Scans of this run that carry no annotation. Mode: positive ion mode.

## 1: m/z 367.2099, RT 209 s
101.054 <146>
118.094 <243>
123.115 <199>
135.079 <267>
150.098 <301>
151.110 <204>
152.101 <340>
157.107 <170>
176.982 <194>
209.107 <131>
221.050 <170>
251.128 <262>
252.121 <117>
294.215 <175>
300.884 <301>
309.133 <155>
309.168 <233>
332.201 <267>
341.104 <155>
344.962 <184>
348.171 <170>
349.203 <170>
351.022 <315>
351.357 <272>
365.196 <480>
367.213 <1000>

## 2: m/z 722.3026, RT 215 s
123.080 <126>
133.069 <179>
163.084 <190>
165.089 <154>
181.049 <1000>
182.053 <369>
189.094 <144>
199.061 <133>
219.104 <167>
223.171 <144>
233.006 <133>
233.125 <151>
249.119 <159>
272.110 <146>
285.117 <149>
295.146 <138>
313.088 <156>
313.151 <128>
323.283 <146>
325.085 <128>
325.133 <161>
327.158 <159>
328.169 <192>
331.907 <141>
333.118 <141>
333.161 <308>
343.100 <305>
343.136 <151>
345.738 <141>
404.161 <185>
409.221 <131>
636.164 <144>
643.374 <136>
673.243 <213>
711.278 <133>
714.883 <146>

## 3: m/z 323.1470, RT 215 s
119.088 <271>
120.079 <232>
123.115 <256>
132.087 <227>
139.110 <222>
141.058 <256>
173.807 <48>
181.062 <266>
184.086 <237>
209.044 <266>
209.135 <271>
219.180 <242>
231.156 <111>
258.170 <227>
271.183 <126>
272.094 <106>
305.154 <208>
305.199 <53>
305.992 <130>
307.161 <193>
307.195 <155>
308.253 <188>
323.145 <1000>

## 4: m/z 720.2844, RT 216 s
111.046 <208>
120.064 <208>
137.059 <140>
143.080 <188>
145.046 <147>
162.061 <150>
163.078 <174>
165.099 <184>
177.095 <150>
181.048 <1000>
199.061 <256>
215.068 <171>
225.049 <164>
249.153 <177>
283.076 <154>
285.104 <140>
287.122 <198>
295.071 <184>
299.066 <208>
326.094 <167>
329.164 <276>
331.154 <143>
343.100 <362>
343.185 <212>
358.149 <218>
382.188 <212>
408.083 <205>
431.026 <171>
449.108 <177>
475.963 <198>
511.201 <164>
515.232 <147>
554.151 <147>
583.371 <160>
633.880 <218>
650.950 <164>

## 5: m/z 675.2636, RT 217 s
120.082 <137>
135.010 <104>
137.060 <422>
139.859 <95>
151.039 <997>
152.057 <107>
159.089 <127>
165.092 <109>
169.048 <265>
175.072 <99>
181.051 <179>
181.091 <104>
182.050 <89>
203.107 <89>
215.071 <95>
296.082 <120>
313.091 <1000>
314.093 <125>
315.086 <104>
327.171 <100>
358.160 <112>
400.064 <107>
432.241 <97>
455.195 <107>
470.760 <109>
516.288 <97>
517.260 <99>
560.185 <94>
570.978 <92>
579.341 <99>
602.862 <114>
625.808 <114>
637.569 <134>
647.192 <97>
660.193 <104>
673.422 <150>

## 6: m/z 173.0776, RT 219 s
79.055 <445>
109.102 <255>
113.097 <263>
128.027 <336>
128.088 <416>
155.102 <321>
173.075 <1000>

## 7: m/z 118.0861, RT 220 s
112.969 <192>
118.087 <1000>

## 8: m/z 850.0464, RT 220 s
139.077 <483>
161.091 <349>
188.094 <456>
205.090 <436>
207.065 <315>
230.932 <282>
248.921 <376>
259.206 <376>
271.187 <282>
272.107 <329>
279.120 <295>
298.187 <349>
301.067 <289>
307.974 <335>
328.137 <302>
372.154 <349>
383.141 <389>
387.124 <349>
407.088 <429>
421.027 <289>
421.247 <302>
430.226 <309>
465.482 <450>
473.156 <403>
474.935 <409>
543.949 <302>
581.093 <416>
591.190 <436>
650.174 <289>
656.195 <383>
677.064 <295>
792.116 <335>
808.000 <1000>
809.012 <295>
824.197 <295>
850.057 <483>

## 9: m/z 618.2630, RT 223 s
179.112 <405>
202.044 <369>
203.074 <396>
205.093 <522>
216.057 <414>
217.157 <360>
226.094 <478>
237.118 <342>
250.911 <478>
289.085 <378>
345.195 <414>
349.954 <568>
375.152 <387>
377.195 <451>
378.126 <360>
381.101 <270>
402.098 <315>
436.189 <297>
453.225 <351>
453.843 <451>
473.286 <351>
499.173 <405>
504.173 <441>
526.278 <405>
535.135 <378>
548.131 <396>
558.093 <505>
563.276 <261>
576.936 <586>
599.168 <342>
599.339 <270>
601.348 <568>
615.234 <423>
616.236 <405>
616.293 <333>
618.254 <1000>

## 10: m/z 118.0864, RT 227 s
116.967 <284>
118.086 <1000>
118.114 <239>
118.129 <69>

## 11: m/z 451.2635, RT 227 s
123.087 <563>
127.035 <389>
139.049 <397>
140.071 <302>
160.043 <460>
181.043 <413>
192.093 <444>
195.119 <286>
210.114 <516>
213.113 <460>
221.065 <373>
231.123 <270>
233.140 <389>
245.131 <452>
279.137 <310>
323.036 <421>
333.074 <349>
367.067 <428>
392.088 <500>
392.875 <325>
396.240 <286>
397.229 <310>
399.205 <317>
409.893 <341>
413.248 <325>
415.206 <325>
417.234 <484>
431.200 <341>
431.249 <405>
433.279 <357>
435.205 <405>
436.263 <484>
447.104 <270>
449.203 <437>
449.256 <492>
451.265 <1000>

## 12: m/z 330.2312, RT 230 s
97.063 <405>
105.029 <310>
149.060 <1000>
149.915 <256>
161.005 <351>
183.095 <315>
189.110 <196>
191.111 <232>
195.105 <363>
207.139 <196>
209.110 <303>
215.123 <435>
223.059 <214>
227.112 <411>
245.103 <196>
267.155 <214>
274.167 <274>
281.123 <190>
311.142 <232>
311.185 <250>
313.162 <274>
313.218 <327>

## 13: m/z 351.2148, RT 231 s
101.102 <48>
145.098 <132>
165.092 <107>
181.129 <151>
183.065 <72>
192.068 <53>
195.122 <101>
213.926 <79>
217.090 <140>
229.117 <29>
230.999 <88>
232.209 <99>
237.103 <107>
239.133 <164>
245.144 <127>
267.149 <72>
274.892 <81>
297.113 <92>
306.200 <114>
333.208 <123>
333.314 <101>
349.200 <114>
351.212 <1000>

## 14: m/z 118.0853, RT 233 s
116.968 <199>
118.086 <1000>

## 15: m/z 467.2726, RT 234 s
133.058 <567>
139.047 <496>
173.016 <423>
213.081 <153>
224.138 <613>
228.128 <306>
230.166 <406>
245.134 <585>
247.143 <423>
265.154 <396>
287.040 <387>
293.179 <504>
299.121 <396>
299.159 <441>
314.148 <559>
321.231 <360>
325.162 <504>
349.151 <549>
351.167 <351>
368.184 <478>
370.373 <261>
393.226 <396>
407.188 <171>
417.133 <324>
429.011 <406>
431.239 <595>
447.226 <406>
447.289 <171>
449.267 <676>
449.369 <297>
450.275 <387>
450.305 <243>
453.296 <423>
464.282 <261>
465.241 <729>
467.270 <1000>

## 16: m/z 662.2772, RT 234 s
91.058 <360>
149.059 <425>
161.060 <425>
167.072 <798>
168.083 <345>
169.113 <324>
181.047 <374>
191.068 <619>
193.081 <374>
209.082 <1000>
211.919 <374>
271.111 <309>
282.101 <468>
287.054 <460>
294.167 <453>
299.180 <453>
327.165 <439>
329.106 <388>
357.150 <345>
380.259 <331>
411.222 <367>
417.147 <712>
418.144 <353>
418.173 <547>
420.701 <324>
450.832 <417>
455.207 <360>
479.251 <417>
551.323 <353>
556.643 <345>
583.112 <353>
605.315 <324>
639.714 <439>
642.260 <374>
652.193 <425>
660.127 <345>

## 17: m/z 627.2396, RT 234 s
141.087 <567>
166.095 <392>
167.072 <517>
176.073 <342>
177.050 <392>
181.046 <317>
182.053 <508>
191.071 <417>
191.147 <350>
207.062 <350>
209.082 <1000>
216.037 <383>
219.065 <433>
225.076 <642>
249.150 <400>
265.138 <375>
281.170 <425>
317.167 <367>
322.175 <492>
345.143 <333>
352.991 <325>
381.225 <350>
399.205 <350>
404.757 <392>
417.157 <450>
466.250 <350>
475.178 <383>
496.281 <458>
504.151 <358>
508.194 <475>
515.466 <358>
553.996 <383>
556.127 <408>
607.297 <442>
624.023 <367>
625.305 <367>

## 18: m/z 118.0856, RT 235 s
82.397 <296>
118.086 <1000>

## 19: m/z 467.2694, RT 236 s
101.058 <157>
121.062 <215>
147.119 <199>
209.121 <272>
241.105 <192>
242.115 <176>
259.056 <211>
261.898 <188>
277.148 <157>
297.161 <153>
337.139 <176>
345.697 <272>
352.222 <199>
364.945 <211>
384.691 <192>
386.987 <165>
393.183 <245>
393.226 <176>
405.289 <149>
411.250 <199>
413.224 <172>
415.133 <146>
417.230 <153>
419.141 <149>
429.142 <310>
430.222 <149>
430.280 <238>
447.273 <176>
448.249 <234>
449.116 <146>
449.258 <169>
450.259 <157>
461.263 <192>
465.244 <295>
465.309 <218>
467.274 <1000>

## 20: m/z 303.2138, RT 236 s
99.046 <344>
105.068 <394>
113.059 <1000>
175.146 <500>
197.224 <344>
206.068 <451>
243.125 <434>
244.006 <451>
256.190 <353>
266.266 <467>
269.141 <410>
269.213 <312>
272.225 <418>
275.011 <115>
285.181 <164>
285.278 <517>
300.030 <484>

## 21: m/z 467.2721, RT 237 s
99.042 <315>
103.060 <185>
115.074 <203>
139.049 <409>
140.052 <138>
149.098 <151>
151.115 <185>
172.107 <233>
185.080 <246>
214.133 <306>
247.140 <138>
247.168 <271>
249.141 <207>
259.123 <177>
263.157 <125>
269.213 <181>
279.154 <228>
297.124 <103>
301.146 <177>
313.201 <177>
331.118 <164>
369.131 <181>
371.013 <250>
373.241 <103>
385.226 <271>
409.221 <237>
413.216 <177>
423.204 <224>
428.233 <125>
431.217 <103>
435.234 <181>
449.254 <151>
453.271 <103>
456.146 <164>
465.259 <203>
467.273 <1000>

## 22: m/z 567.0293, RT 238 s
99.044 <518>
133.086 <482>
147.045 <500>
151.080 <631>
153.057 <509>
155.082 <579>
155.100 <693>
161.091 <377>
165.069 <570>
171.907 <456>
177.111 <526>
180.071 <430>
209.072 <465>
210.160 <360>
221.130 <360>
236.158 <614>
246.122 <377>
248.085 <421>
266.052 <535>
307.120 <395>
309.161 <430>
323.133 <588>
331.719 <588>
366.067 <430>
375.171 <465>
385.124 <438>
386.163 <667>
413.240 <377>
421.207 <518>
451.263 <447>
465.161 <535>
501.819 <544>
519.247 <368>
565.294 <693>
565.361 <1000>
565.453 <395>

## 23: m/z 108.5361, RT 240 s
79.916 <145>
80.625 <173>
87.005 <782>
89.506 <391>
98.511 <1000>
99.366 <112>

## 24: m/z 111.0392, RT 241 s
77.998 <896>
87.005 <688>
88.022 <987>
93.059 <1000>
95.903 <78>
96.007 <156>
97.020 <519>
97.134 <364>
99.010 <806>
108.998 <637>

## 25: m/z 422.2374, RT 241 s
125.062 <534>
141.087 <685>
143.068 <562>
151.078 <712>
153.086 <589>
163.149 <835>
169.090 <822>
187.095 <671>
199.096 <644>
213.055 <575>
217.144 <726>
219.001 <493>
227.126 <945>
243.117 <740>
244.117 <726>
245.134 <548>
250.121 <699>
251.087 <726>
251.124 <575>
261.130 <973>
262.974 <1000>
272.199 <671>
277.012 <767>
277.157 <808>
294.214 <630>
303.126 <534>
308.190 <767>
359.252 <534>
363.121 <616>
363.181 <548>
365.158 <507>
386.220 <562>
387.199 <835>
388.206 <534>
389.266 <521>
405.201 <849>

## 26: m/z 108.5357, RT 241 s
86.999 <371>
89.504 <258>
98.510 <1000>
105.015 <258>

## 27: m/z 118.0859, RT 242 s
100.111 <280>
118.086 <1000>

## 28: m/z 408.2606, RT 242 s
87.124 <251>
96.918 <304>
111.092 <241>
114.089 <230>
128.924 <251>
155.104 <257>
157.089 <236>
189.115 <314>
191.243 <319>
203.125 <220>
204.129 <272>
206.913 <220>
207.142 <209>
213.110 <445>
215.100 <304>
217.141 <330>
223.133 <314>
227.127 <215>
228.131 <466>
235.096 <183>
245.139 <325>
286.178 <267>
312.216 <199>
313.197 <194>
319.192 <225>
336.267 <194>
339.197 <241>
348.130 <251>
355.211 <241>
356.169 <246>
371.234 <267>
373.220 <1000>
374.216 <267>
374.252 <576>
375.224 <246>
393.230 <325>

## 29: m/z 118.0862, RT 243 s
96.024 <514>
118.086 <1000>

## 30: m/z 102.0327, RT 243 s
88.023 <983>
97.028 <1000>
100.047 <242>

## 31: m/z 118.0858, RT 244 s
116.668 <136>
117.053 <125>
118.034 <148>
118.086 <1000>

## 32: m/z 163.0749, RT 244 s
91.054 <195>
105.031 <400>
109.066 <214>
116.070 <242>
138.041 <330>
140.033 <260>
144.000 <321>
149.062 <302>
152.020 <214>
160.081 <246>
163.073 <1000>

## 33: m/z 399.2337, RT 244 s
99.040 <496>
101.062 <200>
140.115 <348>
166.128 <487>
193.073 <148>
193.097 <348>
207.071 <374>
216.139 <365>
217.101 <443>
227.160 <330>
237.914 <409>
261.106 <513>
263.916 <322>
281.166 <287>
282.899 <461>
286.135 <409>
287.158 <235>
305.192 <400>
313.172 <626>
319.125 <330>
337.829 <374>
345.165 <409>
347.181 <409>
354.165 <374>
358.183 <304>
359.241 <330>
363.117 <148>
365.215 <443>
367.254 <452>
372.933 <644>
379.205 <261>
379.232 <304>
380.662 <409>
380.891 <122>
383.246 <530>
399.233 <1000>

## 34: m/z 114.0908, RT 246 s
92.046 <232>
114.092 <1000>

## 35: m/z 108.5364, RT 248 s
87.005 <807>
96.009 <420>
96.313 <365>
97.514 <348>
98.514 <1000>

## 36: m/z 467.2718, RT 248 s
82.025 <144>
119.092 <114>
121.039 <203>
139.046 <160>
140.070 <170>
180.103 <225>
181.118 <134>
183.092 <134>
186.131 <173>
191.105 <127>
205.124 <193>
209.122 <180>
221.186 <150>
251.125 <167>
284.802 <186>
291.184 <114>
295.088 <118>
307.196 <124>
308.885 <127>
315.160 <124>
330.240 <163>
346.163 <190>
351.253 <137>
353.099 <163>
369.196 <121>
376.227 <157>
407.168 <144>
409.213 <173>
413.195 <127>
426.864 <141>
430.238 <118>
447.458 <245>
449.252 <252>
460.025 <147>
465.253 <373>
467.274 <1000>

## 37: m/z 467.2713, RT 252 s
109.104 <410>
117.068 <290>
120.077 <195>
121.042 <320>
123.087 <365>
139.047 <310>
165.125 <220>
175.106 <240>
177.117 <280>
201.121 <180>
211.133 <225>
251.125 <225>
261.115 <270>
280.084 <260>
289.136 <290>
294.222 <190>
310.134 <220>
312.238 <230>
325.244 <180>
365.063 <220>
367.216 <220>
378.115 <265>
392.206 <210>
396.240 <250>
401.154 <270>
408.228 <285>
413.192 <230>
413.244 <175>
419.235 <205>
430.837 <325>
447.862 <200>
449.264 <195>
449.314 <285>
451.229 <225>
465.260 <260>
467.274 <1000>

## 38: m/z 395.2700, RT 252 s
118.088 <1000>
143.106 <421>
155.085 <351>
165.133 <272>
179.109 <535>
189.129 <474>
191.144 <491>
193.122 <386>
198.124 <447>
217.119 <404>
225.118 <324>
255.783 <132>
315.128 <412>
318.068 <579>
319.189 <211>
329.139 <298>
354.914 <421>
357.206 <518>
363.220 <132>
365.249 <246>
378.265 <175>
393.266 <175>
393.293 <324>

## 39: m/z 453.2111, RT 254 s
149.064 <84>
203.142 <84>
209.084 <78>
210.085 <99>
229.126 <101>
232.103 <116>
251.131 <84>
259.104 <97>
261.111 <129>
283.090 <84>
299.156 <131>
309.182 <82>
318.394 <42>
331.122 <82>
337.249 <63>
342.180 <84>
347.140 <86>
362.439 <76>
370.959 <76>
371.254 <76>
384.169 <86>
392.304 <91>
413.099 <38>
415.227 <84>
416.216 <91>
418.230 <141>
421.982 <74>
429.184 <70>
434.243 <65>
438.184 <74>
448.733 <80>
450.237 <152>
451.252 <59>
451.270 <99>
451.279 <70>
453.207 <1000>

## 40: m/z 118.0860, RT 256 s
80.809 <29>
100.023 <176>
118.088 <1000>

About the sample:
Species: Homo sapiens
Mass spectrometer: maXis
Method: C18 positive ESI, maXis Q-TOF
Material: skin swab, Foot
Treatment: common beauty products applied
Time: week 5.5
Clinical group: healthy
Data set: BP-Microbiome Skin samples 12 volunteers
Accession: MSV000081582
